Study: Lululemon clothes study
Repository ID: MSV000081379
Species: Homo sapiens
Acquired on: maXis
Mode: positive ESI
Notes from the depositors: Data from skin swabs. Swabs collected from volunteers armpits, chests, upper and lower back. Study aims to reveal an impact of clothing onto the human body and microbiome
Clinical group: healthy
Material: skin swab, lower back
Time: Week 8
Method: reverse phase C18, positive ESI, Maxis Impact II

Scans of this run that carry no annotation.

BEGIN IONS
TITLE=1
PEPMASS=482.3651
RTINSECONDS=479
99.081 24
115.112 100
117.092 61
173.153 98
174.159 20
175.132 51
185.137 25
231.196 38
233.173 43
480.552 20
END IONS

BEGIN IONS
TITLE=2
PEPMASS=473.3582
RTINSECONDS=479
105.025 23
115.112 49
117.092 100
173.155 36
175.131 50
176.123 23
215.157 23
233.176 33
349.272 27
427.363 26
END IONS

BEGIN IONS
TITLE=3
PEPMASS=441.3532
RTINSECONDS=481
151.103 8
184.882 7
217.192 8
247.241 6
321.084 7
341.926 7
424.328 6
426.295 6
439.321 6
441.354 100
END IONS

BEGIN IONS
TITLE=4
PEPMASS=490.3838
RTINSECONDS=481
81.033 27
115.112 100
152.999 30
173.153 93
192.113 30
231.196 42
289.238 28
371.215 54
445.300 28
479.289 37
END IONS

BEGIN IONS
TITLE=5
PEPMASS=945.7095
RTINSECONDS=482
101.097 39
115.112 73
173.155 100
231.196 46
231.201 58
249.209 46
406.310 36
843.279 29
943.000 30
945.707 30
END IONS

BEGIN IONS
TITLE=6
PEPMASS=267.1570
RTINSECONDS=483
251.948 38
267.153 100
END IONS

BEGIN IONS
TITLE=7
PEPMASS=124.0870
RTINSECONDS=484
97.069 18
124.087 100
END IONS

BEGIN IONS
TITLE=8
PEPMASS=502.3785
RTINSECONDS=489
101.097 38
115.077 27
115.113 45
117.093 100
118.095 39
145.903 31
173.155 48
175.133 42
233.176 69
349.262 26
END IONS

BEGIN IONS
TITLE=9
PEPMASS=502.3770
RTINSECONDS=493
115.113 36
117.091 100
118.972 22
173.153 65
195.145 23
199.065 26
211.142 33
233.176 26
425.313 23
484.676 22
END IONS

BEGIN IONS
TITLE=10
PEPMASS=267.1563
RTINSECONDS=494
90.065 15
153.098 15
184.138 4
226.251 12
231.060 17
234.139 11
242.985 12
264.152 7
267.159 100
END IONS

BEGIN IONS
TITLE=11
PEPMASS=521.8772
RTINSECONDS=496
115.113 100
117.093 49
174.157 70
174.988 53
234.173 55
272.197 62
331.215 75
397.332 57
491.333 58
514.370 60
END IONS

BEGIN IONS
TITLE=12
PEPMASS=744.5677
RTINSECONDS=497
117.097 12
127.112 13
146.123 13
161.133 10
170.104 10
175.120 11
294.205 12
399.280 15
433.290 10
744.565 100
END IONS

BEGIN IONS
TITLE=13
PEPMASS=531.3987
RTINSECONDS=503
115.111 59
117.090 64
135.103 54
173.155 56
175.133 100
176.132 19
227.129 20
233.171 52
407.299 20
515.359 18
END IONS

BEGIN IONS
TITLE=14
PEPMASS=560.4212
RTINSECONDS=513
101.096 25
115.111 41
117.091 100
173.154 47
175.132 59
176.138 19
233.174 39
291.216 22
557.446 30
558.441 20
END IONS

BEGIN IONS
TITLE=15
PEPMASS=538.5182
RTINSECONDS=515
127.073 27
147.067 22
271.241 22
282.310 25
298.271 79
326.302 38
354.336 23
438.327 25
517.449 22
538.516 100
END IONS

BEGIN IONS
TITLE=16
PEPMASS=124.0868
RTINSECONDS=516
123.054 7
123.092 12
124.037 16
124.087 100
124.121 9
END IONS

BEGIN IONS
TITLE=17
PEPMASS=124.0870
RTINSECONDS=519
75.109 12
124.087 100
END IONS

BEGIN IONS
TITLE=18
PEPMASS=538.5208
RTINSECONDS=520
123.111 16
238.259 16
268.259 16
270.258 19
282.297 19
326.283 19
326.305 22
368.151 17
396.982 17
538.514 100
END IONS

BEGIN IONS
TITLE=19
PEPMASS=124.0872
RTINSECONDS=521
123.084 16
123.093 14
124.087 100
124.110 12
END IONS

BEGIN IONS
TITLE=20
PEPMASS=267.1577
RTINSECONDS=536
140.893 12
220.935 13
249.139 15
265.178 10
267.154 100
END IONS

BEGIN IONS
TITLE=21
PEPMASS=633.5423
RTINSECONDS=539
115.113 14
169.111 17
169.191 15
176.155 14
215.171 13
231.196 20
405.322 15
583.877 17
621.435 13
633.543 100
END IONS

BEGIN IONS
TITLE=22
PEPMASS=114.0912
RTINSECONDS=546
114.072 23
114.092 100
END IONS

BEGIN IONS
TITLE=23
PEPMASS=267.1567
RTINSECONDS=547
233.793 3
249.108 16
249.165 16
251.206 7
267.155 100
END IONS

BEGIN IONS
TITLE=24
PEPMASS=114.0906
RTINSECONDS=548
114.093 100
END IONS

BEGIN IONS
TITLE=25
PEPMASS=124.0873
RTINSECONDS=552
123.009 7
123.092 10
124.041 7
124.087 100
124.116 10
END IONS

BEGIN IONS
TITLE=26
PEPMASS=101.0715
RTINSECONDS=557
100.047 29
101.072 100
END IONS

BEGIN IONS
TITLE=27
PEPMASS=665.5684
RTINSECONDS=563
99.073 6
173.156 5
185.142 5
243.169 7
262.249 6
282.281 6
305.223 7
379.762 5
659.782 6
665.572 100
END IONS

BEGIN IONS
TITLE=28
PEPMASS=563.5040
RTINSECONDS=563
269.006 17
310.306 11
338.162 13
339.159 22
544.527 13
560.908 13
561.331 20
561.407 23
561.526 11
563.504 100
END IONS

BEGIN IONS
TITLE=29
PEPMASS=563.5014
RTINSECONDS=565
124.999 9
282.278 10
283.255 8
284.302 8
308.295 8
347.224 10
363.084 8
560.546 8
561.401 13
563.502 100
END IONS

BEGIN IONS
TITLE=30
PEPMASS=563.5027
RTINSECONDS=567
236.234 12
261.153 15
272.969 15
308.289 14
310.313 12
462.218 17
472.793 13
561.031 14
561.346 14
563.503 100
END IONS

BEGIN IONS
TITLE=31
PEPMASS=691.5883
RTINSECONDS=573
115.112 14
117.090 14
173.154 29
174.155 15
175.134 21
204.155 10
233.156 10
241.217 10
309.294 10
691.586 100
END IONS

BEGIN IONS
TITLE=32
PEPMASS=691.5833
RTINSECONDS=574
115.113 10
117.089 21
118.095 9
173.153 11
278.698 8
291.186 8
309.215 8
327.766 10
688.634 17
691.587 100
END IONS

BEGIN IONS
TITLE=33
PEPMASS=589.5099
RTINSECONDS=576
256.234 22
310.282 19
367.365 19
409.302 29
429.249 21
531.230 19
575.529 18
586.559 27
587.548 20
589.516 100
END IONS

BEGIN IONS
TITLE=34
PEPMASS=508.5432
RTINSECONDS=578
115.105 14
173.146 13
206.878 11
228.229 15
256.240 14
267.082 14
267.118 12
469.387 12
506.329 14
508.543 100
END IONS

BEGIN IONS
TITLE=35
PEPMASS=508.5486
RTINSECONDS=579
123.045 7
173.162 7
177.091 7
233.180 8
254.251 7
256.264 7
257.245 7
284.298 7
484.342 8
508.543 100
END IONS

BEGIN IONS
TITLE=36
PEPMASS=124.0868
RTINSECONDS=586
123.094 15
123.964 7
124.034 6
124.086 100
END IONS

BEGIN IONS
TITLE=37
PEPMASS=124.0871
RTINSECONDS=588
123.093 13
123.969 8
124.035 8
124.086 100
END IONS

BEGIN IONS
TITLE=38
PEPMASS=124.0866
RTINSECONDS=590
96.057 10
124.088 100
END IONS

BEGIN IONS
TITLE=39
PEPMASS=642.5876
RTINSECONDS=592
189.104 36
190.908 34
214.152 37
240.259 34
309.280 98
402.336 64
429.296 33
621.445 35
640.447 60
642.579 100
END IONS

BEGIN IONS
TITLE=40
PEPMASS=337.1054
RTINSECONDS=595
101.073 16
268.995 18
269.161 16
270.978 12
331.756 3
335.186 10
335.215 10
337.102 100
END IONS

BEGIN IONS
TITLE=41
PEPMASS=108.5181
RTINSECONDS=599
87.005 100
88.007 49
88.026 55
89.011 46
90.944 48
98.014 87
98.968 46
100.001 48
101.013 54
105.849 46
END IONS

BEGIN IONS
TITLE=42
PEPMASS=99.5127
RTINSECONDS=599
74.940 20
80.023 17
88.004 22
88.024 100
89.004 37
96.962 30
97.008 49
98.008 41
END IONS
